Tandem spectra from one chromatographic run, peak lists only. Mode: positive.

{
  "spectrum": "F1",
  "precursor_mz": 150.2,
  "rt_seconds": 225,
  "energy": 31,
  "mz_array": [83.2,88.3,93.2,103.2,104.2,105.2,107.1,109.2,114.1,117.1,118.1,121.0,122.1,123.1,130.2,131.1,132.1,133.1,148.1,150.2],
  "intensity_array": [12,15,13,41,81,29,97,12,23,20,17,376,253,749,139,840,999,389,17,207]
}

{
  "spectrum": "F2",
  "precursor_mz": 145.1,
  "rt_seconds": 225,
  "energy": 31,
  "mz_array": [85.1,86.1,99.1,101.1,103.2,127.0],
  "intensity_array": [999,50,33,11,48,501]
}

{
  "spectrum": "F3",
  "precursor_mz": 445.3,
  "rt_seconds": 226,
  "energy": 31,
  "mz_array": [133.2,207.6,221.2,229.6,243.1,251.5,265.1,273.5,295.5,317.0,317.6,339.5,383.6,392.7,406.4,414.8,427.6,428.3,436.7,437.4],
  "intensity_array": [14,24,15,38,16,70,15,66,79,10,27,20,14,26,12,30,36,999,422,15]
}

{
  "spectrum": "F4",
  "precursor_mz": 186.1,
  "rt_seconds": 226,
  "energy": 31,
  "mz_array": [110.1,111.2,123.1,125.2,126.1,138.2,139.1,140.1,141.0,143.1,149.1,151.1,153.2,154.0,155.0,157.0,158.1,159.2,167.1,168.2,169.1,170.1],
  "intensity_array": [999,100,56,53,114,35,117,167,61,59,55,67,70,78,59,243,100,42,711,350,411,73]
}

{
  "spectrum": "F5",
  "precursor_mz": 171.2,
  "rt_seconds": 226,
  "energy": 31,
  "mz_array": [72.1,89.1,90.2,153.2],
  "intensity_array": [118,999,12,18]
}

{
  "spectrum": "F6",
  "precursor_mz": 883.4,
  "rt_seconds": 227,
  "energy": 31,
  "mz_array": [580.6,630.9,633.7,668.4,677.5,678.1,679.1,727.3,732.4,733.0,756.4,781.5,789.1,828.2,832.4,833.6,834.2,853.5,860.5,861.7,866.8,873.0],
  "intensity_array": [41,39,92,39,966,999,93,155,143,40,72,59,52,39,50,42,158,58,84,38,40,93]
}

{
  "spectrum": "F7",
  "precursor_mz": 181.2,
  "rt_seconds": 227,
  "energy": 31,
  "mz_array": [132.3,133.2,134.1,135.1,136.1,138.2,149.0,161.0,162.0,163.1,164.1],
  "intensity_array": [44,580,999,250,21,14,142,18,34,29,12]
}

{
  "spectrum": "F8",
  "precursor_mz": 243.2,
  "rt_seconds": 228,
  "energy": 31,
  "mz_array": [172.1,173.1,198.1,199.1,200.1,201.2,216.1,217.2,225.3,226.0,227.1,243.1],
  "intensity_array": [999,111,700,86,644,86,147,16,50,229,32,172]
}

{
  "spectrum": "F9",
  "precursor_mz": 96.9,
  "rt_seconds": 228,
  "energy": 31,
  "mz_array": [55.2,67.1,68.1,69.1,79.0,97.0],
  "intensity_array": [999,68,558,763,416,150]
}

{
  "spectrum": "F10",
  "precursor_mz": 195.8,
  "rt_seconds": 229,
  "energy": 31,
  "mz_array": [89.1,133.0,134.1,135.1,137.1,138.2,139.1,149.1,150.0,151.1,153.1,154.1,163.9,164.9,167.2,168.1,177.1,178.1,179.1,181.8],
  "intensity_array": [25,30,28,28,42,33,14,29,23,39,24,93,999,14,32,27,96,144,31,13]
}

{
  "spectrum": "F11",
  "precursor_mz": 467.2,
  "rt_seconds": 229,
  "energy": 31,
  "mz_array": [177.1,207.7,221.1,229.6,243.1,251.5,265.1,273.5,295.5,309.0,317.6,339.5,353.1,361.5,405.5,406.2,414.7,436.8,450.2,451.5,458.7],
  "intensity_array": [22,15,36,62,21,96,17,101,62,14,46,15,12,12,20,18,55,63,999,14,236]
}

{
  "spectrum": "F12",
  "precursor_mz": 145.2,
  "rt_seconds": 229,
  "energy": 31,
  "mz_array": [85.1,86.2,98.3,99.1,103.1,127.1],
  "intensity_array": [999,68,11,40,55,584]
}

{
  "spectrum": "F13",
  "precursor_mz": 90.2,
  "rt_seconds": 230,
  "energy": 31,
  "mz_array": [57.1,58.2,59.0,60.1,61.3,62.0,72.1,73.2,90.2],
  "intensity_array": [17,18,12,18,65,275,999,83,33]
}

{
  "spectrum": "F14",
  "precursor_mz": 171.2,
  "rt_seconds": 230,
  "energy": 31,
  "mz_array": [72.1,89.1,90.2,97.1,100.1,124.0,125.2,135.1,139.1,142.3,143.2,152.1,153.1,154.1],
  "intensity_array": [115,999,14,18,11,39,106,42,17,13,21,22,117,19]
}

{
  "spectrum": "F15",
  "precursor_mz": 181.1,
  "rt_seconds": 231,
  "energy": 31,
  "mz_array": [132.3,133.2,134.1,135.1,136.2,138.2,149.0,161.0,162.1,163.1,164.1],
  "intensity_array": [48,608,999,236,13,13,107,18,44,43,11]
}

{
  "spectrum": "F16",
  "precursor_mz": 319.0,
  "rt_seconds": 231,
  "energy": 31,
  "mz_array": [141.2,151.3,167.1,188.2,244.1,259.3,263.1,272.2,273.2,274.2,276.2,277.2,283.3,286.3,287.2,288.2,290.0,291.2,299.2,300.2,301.2,302.1],
  "intensity_array": [435,149,158,118,130,120,186,560,176,120,136,142,115,105,120,175,108,141,232,999,940,243]
}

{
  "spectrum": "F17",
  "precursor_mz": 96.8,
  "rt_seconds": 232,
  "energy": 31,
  "mz_array": [55.3,67.1,68.2,69.2,79.1,80.9,97.0],
  "intensity_array": [259,44,102,999,669,57,62]
}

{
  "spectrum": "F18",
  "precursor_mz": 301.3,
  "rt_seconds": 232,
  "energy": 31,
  "mz_array": [132.1,133.2,134.1,135.2,270.3,271.2],
  "intensity_array": [22,750,999,22,36,114]
}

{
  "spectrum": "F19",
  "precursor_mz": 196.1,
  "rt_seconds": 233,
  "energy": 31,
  "mz_array": [149.2,150.1,163.1,164.0],
  "intensity_array": [70,999,83,168]
}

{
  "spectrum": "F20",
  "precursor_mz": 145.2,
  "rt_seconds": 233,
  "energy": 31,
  "mz_array": [85.1,86.1,99.1,103.2,127.0],
  "intensity_array": [999,70,35,45,518]
}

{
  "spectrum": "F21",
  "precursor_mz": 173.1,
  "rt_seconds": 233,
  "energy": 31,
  "mz_array": [89.1,109.2,126.2,127.2,136.3,137.1,140.9,145.1,154.2,155.1,156.1,159.0],
  "intensity_array": [16,49,11,11,12,25,999,15,642,164,10,14]
}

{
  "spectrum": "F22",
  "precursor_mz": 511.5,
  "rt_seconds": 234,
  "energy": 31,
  "mz_array": [177.1,199.2,207.6,221.1,229.6,243.1,251.6,265.0,273.5,295.7,309.0,317.6,339.5,353.0,361.6,405.6,449.5,458.9,480.8,493.7,494.3,502.7],
  "intensity_array": [44,26,40,91,110,59,121,47,126,126,33,85,39,29,29,30,35,120,125,71,999,112]
}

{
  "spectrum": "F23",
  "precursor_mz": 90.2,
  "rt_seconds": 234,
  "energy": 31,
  "mz_array": [57.2,58.4,59.2,61.5,62.2,72.1,73.1],
  "intensity_array": [16,14,26,131,207,999,45]
}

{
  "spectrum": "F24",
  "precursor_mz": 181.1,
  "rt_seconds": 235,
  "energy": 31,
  "mz_array": [132.3,133.2,134.1,135.2,136.2,138.2,149.0,160.9,162.0,163.0],
  "intensity_array": [48,653,999,221,13,13,129,23,41,45]
}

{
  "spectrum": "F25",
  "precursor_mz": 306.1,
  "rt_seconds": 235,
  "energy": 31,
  "mz_array": [146.1,201.1,228.1,242.1,244.2,260.1,261.1,270.1,288.1,289.2],
  "intensity_array": [31,44,56,42,15,94,11,22,999,82]
}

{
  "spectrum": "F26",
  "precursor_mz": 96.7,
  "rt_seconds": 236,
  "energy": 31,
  "mz_array": [55.2,68.4,69.2,79.2],
  "intensity_array": [694,147,999,459]
}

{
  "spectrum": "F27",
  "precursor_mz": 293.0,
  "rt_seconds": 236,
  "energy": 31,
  "mz_array": [151.2,217.2,219.2,230.9,233.2,235.2,246.3,247.1,248.1,249.1,250.0,257.1,260.0,260.9,264.1,265.2,266.0,274.3,275.1,276.0,277.1,279.2],
  "intensity_array": [98,198,143,167,106,102,326,209,385,386,123,115,171,306,334,254,100,662,999,955,141,142]
}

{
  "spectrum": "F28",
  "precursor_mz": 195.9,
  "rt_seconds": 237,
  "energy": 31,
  "mz_array": [89.1,133.1,134.1,135.2,136.1,137.1,138.1,148.3,149.1,150.1,151.1,153.1,154.1,163.2,164.0,167.1,168.1,177.1,178.1,179.1,181.8],
  "intensity_array": [22,38,31,34,15,40,27,13,23,63,50,38,79,272,999,27,21,109,112,39,14]
}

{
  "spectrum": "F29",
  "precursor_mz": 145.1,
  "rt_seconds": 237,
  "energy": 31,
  "mz_array": [85.1,86.1,99.2,101.0,103.1,127.1],
  "intensity_array": [999,63,37,10,44,497]
}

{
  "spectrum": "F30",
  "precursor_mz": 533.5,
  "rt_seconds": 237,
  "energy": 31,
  "mz_array": [177.1,199.2,207.6,221.1,229.6,243.0,251.5,265.1,273.4,295.5,309.0,317.5,339.6,353.1,383.7,471.3,472.0,480.7,502.8,516.1,516.8,524.8],
  "intensity_array": [49,35,67,113,148,43,217,75,204,255,37,127,67,49,62,71,43,224,213,999,317,114]
}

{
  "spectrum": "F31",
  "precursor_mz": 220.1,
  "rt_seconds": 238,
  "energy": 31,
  "mz_array": [126.1,127.2,145.4,159.2,163.1,173.1,174.2,175.0,177.1,178.2,184.2,185.2,187.0,188.2,189.2,191.2,192.1,193.1,201.1,202.2,203.1,205.2],
  "intensity_array": [230,36,15,26,18,35,26,22,32,34,25,15,33,43,34,49,46,20,201,999,658,17]
}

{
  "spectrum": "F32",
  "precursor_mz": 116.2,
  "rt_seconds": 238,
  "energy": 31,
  "mz_array": [70.1,71.2,84.1,85.0,88.2,97.1,98.1,116.1],
  "intensity_array": [999,14,206,11,12,14,20,19]
}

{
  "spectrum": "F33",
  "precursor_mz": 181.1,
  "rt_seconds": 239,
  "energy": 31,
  "mz_array": [123.2,132.2,133.2,134.1,135.1,136.2,138.1,149.0,161.0,162.0,163.1,164.2],
  "intensity_array": [15,42,615,999,254,20,21,172,19,36,62,14]
}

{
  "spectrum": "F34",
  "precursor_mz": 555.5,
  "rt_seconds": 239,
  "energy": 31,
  "mz_array": [177.1,199.2,221.1,229.6,243.2,251.5,265.2,273.5,295.6,309.1,317.5,339.3,383.4,427.7,449.5,493.5,494.3,502.9,524.7,525.3,537.7,538.3],
  "intensity_array": [75,41,122,176,67,198,54,220,108,48,108,66,41,41,47,50,47,160,125,63,65,999]
}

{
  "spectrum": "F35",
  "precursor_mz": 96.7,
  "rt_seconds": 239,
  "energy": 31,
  "mz_array": [55.2,69.1,79.1,82.3],
  "intensity_array": [360,999,726,145]
}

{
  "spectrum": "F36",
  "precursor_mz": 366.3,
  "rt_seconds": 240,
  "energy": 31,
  "mz_array": [229.3,231.3,246.2,249.2,264.2,265.3,292.2,293.3,294.3,305.2,306.4,320.3,321.3,322.3,323.3],
  "intensity_array": [16,13,22,11,105,14,55,80,13,47,11,999,221,71,15]
}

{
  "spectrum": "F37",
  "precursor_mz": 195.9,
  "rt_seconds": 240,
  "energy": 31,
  "mz_array": [89.1,97.1,133.1,134.1,135.1,136.1,137.2,138.3,139.2,149.1,150.1,151.0,153.1,154.2,163.2,164.0,165.0,167.1,168.1,177.1,178.1,179.1],
  "intensity_array": [27,12,28,48,44,18,38,23,19,29,28,56,30,106,265,999,12,29,27,112,112,38]
}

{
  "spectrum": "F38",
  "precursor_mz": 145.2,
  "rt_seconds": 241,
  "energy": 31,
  "mz_array": [85.1,86.1,99.1,101.0,103.0,127.1],
  "intensity_array": [999,67,39,12,45,577]
}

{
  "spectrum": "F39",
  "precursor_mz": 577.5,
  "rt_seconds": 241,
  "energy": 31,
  "mz_array": [177.1,199.1,207.5,221.2,229.7,243.0,251.6,265.0,273.4,295.5,309.1,317.4,339.5,449.6,502.7,515.9,524.9,538.5,546.7,547.4,559.8,560.4],
  "intensity_array": [66,53,68,173,226,92,189,76,192,118,55,133,80,40,46,81,216,47,176,88,181,999]
}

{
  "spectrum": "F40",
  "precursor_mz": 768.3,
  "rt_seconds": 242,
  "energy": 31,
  "mz_array": [399.3,512.6,521.4,555.4,566.0,574.9,578.1,579.3,622.5,623.6,631.3,683.4,689.2,700.9,707.2,708.3,718.4,724.5,730.4,750.4,753.7,756.4],
  "intensity_array": [66,32,542,103,28,259,399,120,107,30,999,58,27,39,261,75,40,176,50,43,34,150]
}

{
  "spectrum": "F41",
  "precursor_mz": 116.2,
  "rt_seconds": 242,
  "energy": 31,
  "mz_array": [58.2,70.1,71.2,84.1,85.1,88.1,98.1,116.1],
  "intensity_array": [10,999,17,219,10,17,11,16]
}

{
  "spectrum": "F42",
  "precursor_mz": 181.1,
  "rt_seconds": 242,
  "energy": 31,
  "mz_array": [123.1,132.1,133.2,134.1,135.1,136.2,138.1,149.0,152.1,161.0,162.0,163.1,164.1],
  "intensity_array": [11,37,654,999,215,12,20,194,12,29,40,56,14]
}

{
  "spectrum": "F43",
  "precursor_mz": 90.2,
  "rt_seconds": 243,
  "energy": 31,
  "mz_array": [57.2,60.4,61.3,62.1,72.1,73.2,90.2],
  "intensity_array": [35,18,69,289,999,64,16]
}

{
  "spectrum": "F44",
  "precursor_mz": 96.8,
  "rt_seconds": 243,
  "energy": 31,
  "mz_array": [55.0,67.8,69.1,70.0,79.1],
  "intensity_array": [119,23,747,46,999]
}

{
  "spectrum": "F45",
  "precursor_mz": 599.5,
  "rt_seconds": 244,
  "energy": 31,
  "mz_array": [177.1,199.2,207.6,221.2,229.7,243.0,251.6,265.1,273.5,295.5,309.1,317.7,397.0,449.5,493.6,537.6,538.5,546.8,568.7,569.3,582.1,582.8],
  "intensity_array": [103,76,84,273,219,131,325,110,304,197,99,136,69,65,77,87,72,295,224,105,999,335]
}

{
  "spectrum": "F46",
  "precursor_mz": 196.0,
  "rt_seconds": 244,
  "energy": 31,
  "mz_array": [89.1,133.2,134.2,135.1,136.2,137.2,138.2,149.1,150.1,151.2,152.1,153.2,154.2,161.2,163.3,164.0,167.2,168.1,177.1,178.1,179.0,181.8],
  "intensity_array": [22,23,190,132,30,62,26,17,21,142,30,31,72,25,168,999,43,36,94,107,31,19]
}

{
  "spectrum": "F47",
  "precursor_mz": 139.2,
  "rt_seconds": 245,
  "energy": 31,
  "mz_array": [57.2,69.1,70.0,81.2,83.1,93.2,95.1,97.2,107.0,111.1,121.1,122.1,139.2],
  "intensity_array": [14,999,24,16,105,21,57,44,24,14,262,18,52]
}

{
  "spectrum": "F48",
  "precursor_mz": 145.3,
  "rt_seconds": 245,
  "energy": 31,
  "mz_array": [85.1,86.2,99.1,103.2,127.1],
  "intensity_array": [999,64,46,46,531]
}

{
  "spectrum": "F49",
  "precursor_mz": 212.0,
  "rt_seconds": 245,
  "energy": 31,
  "mz_array": [119.2,130.1,147.2,149.0,150.3,151.2,152.2,160.1,165.2,166.1,167.1,169.0,175.1,179.1,180.1,183.1,184.2,193.1,194.3,195.1],
  "intensity_array": [23,11,19,59,12,31,15,26,17,23,18,19,18,21,15,36,12,122,136,999]
}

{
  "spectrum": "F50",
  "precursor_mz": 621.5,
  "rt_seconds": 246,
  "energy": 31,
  "mz_array": [199.1,207.7,221.0,229.6,243.0,251.5,265.1,273.6,295.6,309.1,317.6,396.9,449.4,493.9,515.5,546.7,559.5,560.3,568.8,590.9,603.7,604.3],
  "intensity_array": [87,94,288,192,116,287,157,262,244,103,146,93,97,88,87,102,80,78,247,444,121,999]
}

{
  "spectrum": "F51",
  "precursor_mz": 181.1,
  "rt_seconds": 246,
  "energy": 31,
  "mz_array": [132.1,133.2,134.1,135.1,136.1,138.2,149.1,160.9,162.0,163.0],
  "intensity_array": [37,619,999,193,14,13,139,27,39,54]
}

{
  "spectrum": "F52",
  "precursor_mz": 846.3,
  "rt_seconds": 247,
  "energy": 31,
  "mz_array": [538.0,628.1,637.1,706.2,723.2,724.5,758.5,762.9,768.4,785.5,794.6,795.8,799.2,800.6,801.5,802.3,813.9,821.1,827.5,828.3,833.6,834.3],
  "intensity_array": [999,227,376,121,365,160,126,122,128,153,157,219,141,347,122,173,165,207,251,177,146,212]
}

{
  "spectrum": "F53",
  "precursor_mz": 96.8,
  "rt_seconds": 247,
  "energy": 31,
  "mz_array": [55.2,68.2,69.2,79.2,97.0],
  "intensity_array": [442,128,999,795,100]
}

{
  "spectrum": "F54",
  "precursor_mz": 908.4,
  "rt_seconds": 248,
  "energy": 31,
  "mz_array": [538.1,541.3,579.2,624.5,628.1,637.0,670.5,689.4,693.6,707.3,708.4,723.5,738.5,739.3,795.2,825.4,826.3,834.6,840.0,840.7,841.8,843.7],
  "intensity_array": [304,39,67,31,29,223,20,21,50,212,38,71,201,61,232,43,19,459,98,999,22,20]
}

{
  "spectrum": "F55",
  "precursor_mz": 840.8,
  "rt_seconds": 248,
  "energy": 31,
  "mz_array": [489.5,538.1,562.2,579.2,615.1,624.4,628.0,628.6,637.1,670.5,684.5,689.2,690.3,693.5,694.2,707.2,708.2,723.2,753.0,823.2,825.9,829.0],
  "intensity_array": [53,978,57,180,49,167,173,100,999,42,42,52,109,179,98,435,95,87,53,50,52,325]
}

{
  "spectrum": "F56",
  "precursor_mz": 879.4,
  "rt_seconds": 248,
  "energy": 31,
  "mz_array": [621.6,670.6,735.9,786.6,791.4,805.3,824.6,827.1,833.9,834.9,836.1,850.9,853.8,855.4,856.2,858.3,859.3,860.8,861.5,862.5,864.2,866.3],
  "intensity_array": [180,650,174,192,276,272,174,434,515,366,244,183,245,585,368,332,201,160,322,624,999,264]
}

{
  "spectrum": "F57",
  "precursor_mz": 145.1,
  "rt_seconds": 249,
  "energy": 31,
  "mz_array": [85.1,86.1,99.1,103.0,127.0],
  "intensity_array": [999,64,52,51,550]
}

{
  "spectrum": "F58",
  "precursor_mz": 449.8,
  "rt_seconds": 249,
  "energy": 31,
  "mz_array": [221.2,229.6,251.6,273.7,291.1,305.8,317.6,320.4,349.8,432.3,438.3],
  "intensity_array": [10,12,13,13,13,11,11,14,13,14,999]
}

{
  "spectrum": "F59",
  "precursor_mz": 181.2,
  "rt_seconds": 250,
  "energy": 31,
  "mz_array": [132.1,133.1,134.1,135.1,136.2,138.2,149.0,161.0,162.1,163.1,164.2],
  "intensity_array": [39,624,999,222,15,16,185,18,36,49,14]
}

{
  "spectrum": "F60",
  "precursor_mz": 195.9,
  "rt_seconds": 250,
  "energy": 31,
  "mz_array": [89.1,133.1,134.2,135.1,136.1,137.2,138.1,139.1,149.1,150.1,151.0,153.0,154.1,161.1,163.3,164.0,165.0,167.0,168.1,177.1,178.1,179.1],
  "intensity_array": [34,31,117,76,26,73,26,24,48,37,61,25,123,30,230,999,20,33,35,170,135,53]
}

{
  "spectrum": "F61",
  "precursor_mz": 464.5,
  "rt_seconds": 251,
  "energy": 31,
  "mz_array": [221.1,229.6,251.6,273.5,295.5,305.8,317.6,320.5,329.5,335.4,364.4,429.2,447.0,453.0,453.8],
  "intensity_array": [15,12,16,10,13,19,10,15,11,12,14,10,18,999,30]
}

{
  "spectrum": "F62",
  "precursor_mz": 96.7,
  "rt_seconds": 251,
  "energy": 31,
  "mz_array": [55.1,57.4,66.8,69.2,79.0],
  "intensity_array": [486,50,288,997,999]
}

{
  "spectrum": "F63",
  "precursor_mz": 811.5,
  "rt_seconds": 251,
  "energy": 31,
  "mz_array": [461.3,495.1,587.1,594.2,594.9,643.3,644.0,672.1,675.3,680.9,730.3,739.4,745.2,745.9,779.1,781.2,795.2,796.1,797.5,799.6,800.3,801.7],
  "intensity_array": [47,205,64,57,38,84,45,46,35,54,35,65,301,999,56,42,112,48,118,86,35,91]
}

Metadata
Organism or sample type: Rattus norvegicus
Acquired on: Thermo Q Exactive Orbitrap
Study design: Study of cerebral metabolite pools in rat brain after acute cocaine injection and after withdrawal following repeated cocaine, compared with controls.
Material: brain tissue
Method: positive mode, reversed phase C18-PFP
Sample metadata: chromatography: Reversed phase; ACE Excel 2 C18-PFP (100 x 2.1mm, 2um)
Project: Cocaine administration and withdrawal
Accession: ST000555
